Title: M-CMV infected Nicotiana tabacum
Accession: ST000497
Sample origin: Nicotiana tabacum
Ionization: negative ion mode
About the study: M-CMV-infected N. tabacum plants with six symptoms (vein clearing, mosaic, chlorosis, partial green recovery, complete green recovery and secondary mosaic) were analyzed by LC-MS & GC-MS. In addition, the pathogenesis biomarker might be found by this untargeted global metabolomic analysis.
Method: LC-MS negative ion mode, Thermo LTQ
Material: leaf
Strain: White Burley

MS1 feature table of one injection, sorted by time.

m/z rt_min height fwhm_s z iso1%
553.6 5.44 1.5e3 7 - -
480.5 5.44 1.1e3 2 - -
543.3 5.44 1.1e3 5 - -
624.9 5.44 3.7e3 2 - -
476.6 5.44 2.9e3 4 - -
111.2 5.44 2.9e3 3 - -
223.2 5.44 2.6e3 7 - -
413.4 5.44 2.3e3 5 - -
160.2 5.44 2.2e3 6 - -
383.9 5.44 1.9e3 2 - -
467.5 5.44 1.6e3 6 - -
453.5 5.44 1.5e3 4 - -
426.4 5.44 1.3e3 7 - -
887.7 5.44 1.3e3 4 - -
511.5 5.45 4.0e3 2 1 39
813.7 5.45 3.4e3 11 - -
681.2 5.45 2.8e3 5 - -
458.6 5.45 1.9e3 6 - -
515.4 5.45 1.6e3 4 - -
800.8 5.45 1.3e3 5 - -
520.5 5.46 5.7e3 2 1 43
550.7 5.46 5.3e3 6 1 55
580.6 5.46 4.0e3 2 - -
811.0 5.46 3.5e3 1 - -
971.2 5.46 3.2e3 2 - -
777.4 5.46 3.0e3 10 - -
981.3 5.46 2.5e3 4 1 80
437.5 5.46 2.4e3 3 - -
877.7 5.46 2.3e3 7 - -
336.7 5.46 2.2e3 7 - -
769.8 5.46 2.2e3 9 - -
964.5 5.46 1.5e3 3 - -
965.8 5.46 1.4e3 6 - -
568.8 5.46 1.3e3 3 - -
531.4 5.46 1.3e3 5 - -
233.3 5.46 1.3e3 6 - -
429.4 5.47 4.3e3 5 - -
226.5 5.47 4.2e3 3 - -
352.7 5.47 2.9e3 3 - -
988.0 5.47 1.9e3 3 - -
862.6 5.47 1.6e3 4 - -
519.6 5.47 3.9e3 8 - -
464.8 5.47 3.2e3 6 - -
374.3 5.47 2.7e3 3 - -
263.4 5.47 2.6e3 4 - -
779.6 5.48 5.5e3 5 1 50
499.5 5.48 3.5e3 2 - -
911.4 5.48 3.2e3 6 - -
300.5 5.48 3.1e3 3 - -
513.4 5.48 2.7e3 8 - -
663.8 5.48 2.5e3 10 - -
358.4 5.48 2.3e3 3 - -
959.5 5.48 2.1e3 4 - -
706.8 5.48 1.9e3 2 - -
463.6 5.48 1.7e3 6 - -
427.4 5.48 1.7e3 6 - -
246.3 5.48 1.3e3 4 - -
247.3 5.48 1.0e3 3 - -
813.1 5.49 3.9e3 3 - -
505.6 5.49 3.8e3 3 - -
328.7 5.49 3.6e3 5 - -
773.0 5.49 3.0e3 4 - -
767.6 5.49 2.8e3 6 1 39
317.6 5.49 2.4e3 9 - -
408.4 5.49 2.1e3 4 - -
742.7 5.49 1.9e3 5 - -
174.1 5.49 1.8e3 11 - -
182.2 5.49 1.6e3 17 - -
705.7 5.49 1.5e3 2 - -
692.6 5.50 5.4e3 5 - -
369.3 5.50 3.7e3 3 - -
391.5 5.50 3.7e3 2 - -
783.8 5.50 3.5e3 4 - -
457.5 5.50 3.1e3 4 - -
701.7 5.50 2.8e3 3 - -
785.6 5.50 2.7e3 4 1 59
439.5 5.50 2.3e3 10 - -
636.7 5.50 2.1e3 6 - -
425.5 5.50 2.0e3 3 - -
141.1 5.50 1.9e3 9 - -
700.6 5.50 1.7e3 5 - -
597.5 5.50 1.7e3 10 - -
207.1 5.50 1.5e3 3 - -
858.0 5.50 1.5e3 5 - -
958.4 5.50 4.7e3 8 - -
913.6 5.50 3.9e3 5 - -
614.6 5.50 3.5e3 3 - -
249.3 5.50 3.0e3 7 - -
613.5 5.50 2.9e3 2 - -
118.0 5.50 2.4e3 9 - -
688.8 5.50 2.0e3 6 - -
232.2 5.50 1.1e3 4 - -
556.5 5.51 5.7e3 4 - -
920.7 5.51 4.6e3 3 1 67
686.5 5.51 2.8e3 2 - -
889.1 5.51 2.3e3 9 - -
722.6 5.51 2.3e3 6 - -
355.4 5.51 2.1e3 2 - -
994.5 5.51 1.6e3 3 - -
839.7 5.51 1.3e3 7 - -
424.5 5.51 1.2e3 3 - -
466.1 5.51 1.2e3 4 - -
909.2 5.52 5.4e3 3 - -
672.9 5.52 2.9e3 7 - -
730.9 5.52 2.1e3 2 - -
725.8 5.52 1.9e3 3 - -
486.6 5.52 5.8e3 1 - -
415.2 5.52 4.3e3 9 - -
664.7 5.52 3.8e3 6 - -
377.6 5.52 3.3e3 2 - -
497.5 5.52 2.1e3 12 - -
797.6 5.52 1.5e3 8 - -
508.9 5.52 1.4e3 3 - -
374.6 5.53 4.9e3 5 - -
859.7 5.53 3.8e3 7 - -
693.5 5.53 3.2e3 3 1 65
667.5 5.53 2.8e3 2 - -
361.4 5.53 2.7e3 6 - -
723.8 5.53 2.5e3 5 - -
657.2 5.53 2.4e3 7 - -
847.7 5.53 1.8e3 5 - -
944.4 5.53 1.7e3 3 - -
209.1 5.53 1.4e3 2 - -
367.4 5.54 5.4e3 9 - -
611.4 5.54 4.7e3 3 - -
759.0 5.54 4.0e3 2 - -
637.0 5.54 3.6e3 4 - -
673.8 5.54 3.2e3 7 - -
863.5 5.54 3.1e3 2 - -
889.6 5.54 3.0e3 6 - -
610.8 5.54 2.8e3 2 - -
865.7 5.54 2.1e3 2 - -
666.8 5.54 1.9e3 4 - -
453.6 5.54 1.3e3 4 - -
120.0 5.54 1.1e3 6 - -
860.9 5.54 4.1e3 2 - -
720.7 5.54 4.1e3 3 - -
435.5 5.54 4.0e3 6 - -
757.7 5.54 3.5e3 5 - -
746.8 5.54 3.3e3 5 - -
903.7 5.54 3.3e3 4 1 51
357.7 5.54 2.9e3 4 - -
259.3 5.54 2.4e3 6 - -
419.6 5.54 2.4e3 4 - -
491.4 5.54 2.0e3 4 - -
772.1 5.54 1.9e3 3 - -
806.6 5.54 1.7e3 2 - -
390.7 5.54 1.5e3 2 - -
412.5 5.54 1.4e3 4 - -
324.4 5.54 9.2e2 5 - -
830.0 5.55 4.7e3 6 - -
144.3 5.55 4.5e3 7 - -
770.7 5.55 2.6e3 2 - -
905.6 5.55 2.1e3 3 - -
335.4 5.55 1.6e3 6 - -
773.1 5.56 5.7e3 3 - -
401.2 5.56 5.2e3 2 - -
902.5 5.56 3.5e3 5 - -
756.6 5.56 3.5e3 5 - -
449.6 5.56 2.0e3 8 - -
278.3 5.56 1.7e3 7 - -
996.4 5.56 1.6e3 2 - -
726.7 5.56 4.4e3 2 - -
394.9 5.56 4.1e3 5 - -
844.9 5.56 3.9e3 6 - -
109.0 5.56 3.4e3 9 - -
665.5 5.56 2.6e3 6 - -
578.0 5.56 2.5e3 3 - -
387.2 5.56 2.4e3 6 - -
769.7 5.56 2.0e3 3 - -
416.2 5.56 1.9e3 3 - -
689.2 5.56 1.7e3 3 - -
640.6 5.56 1.7e3 2 - -
891.3 5.56 1.7e3 4 - -
690.6 5.56 1.6e3 11 - -
385.5 5.56 1.5e3 4 - -
989.3 5.56 1.5e3 3 - -
547.6 5.56 1.1e3 4 - -
917.7 5.57 5.7e3 2 - -
400.5 5.57 4.7e3 4 - -
615.4 5.57 4.5e3 5 - -
846.9 5.57 3.3e3 5 - -
477.6 5.57 2.9e3 8 - -
627.7 5.57 1.9e3 3 - -
958.9 5.57 1.8e3 3 - -
686.4 5.57 1.6e3 3 - -
736.7 5.57 1.3e3 3 - -
900.4 5.57 1.2e3 4 - -
993.9 5.57 1.1e3 4 - -
172.4 5.58 4.4e3 10 - -
815.6 5.58 3.4e3 2 - -
496.5 5.58 2.8e3 4 - -
525.6 5.58 2.7e3 9 - -
328.5 5.58 1.8e3 3 - -
421.4 5.58 1.5e3 2 - -
441.3 5.58 1.3e3 3 - -
807.7 5.59 3.1e3 8 - -
909.6 5.59 3.0e3 12 1 64
927.8 5.59 2.5e3 3 - -
873.1 5.59 2.4e3 3 - -
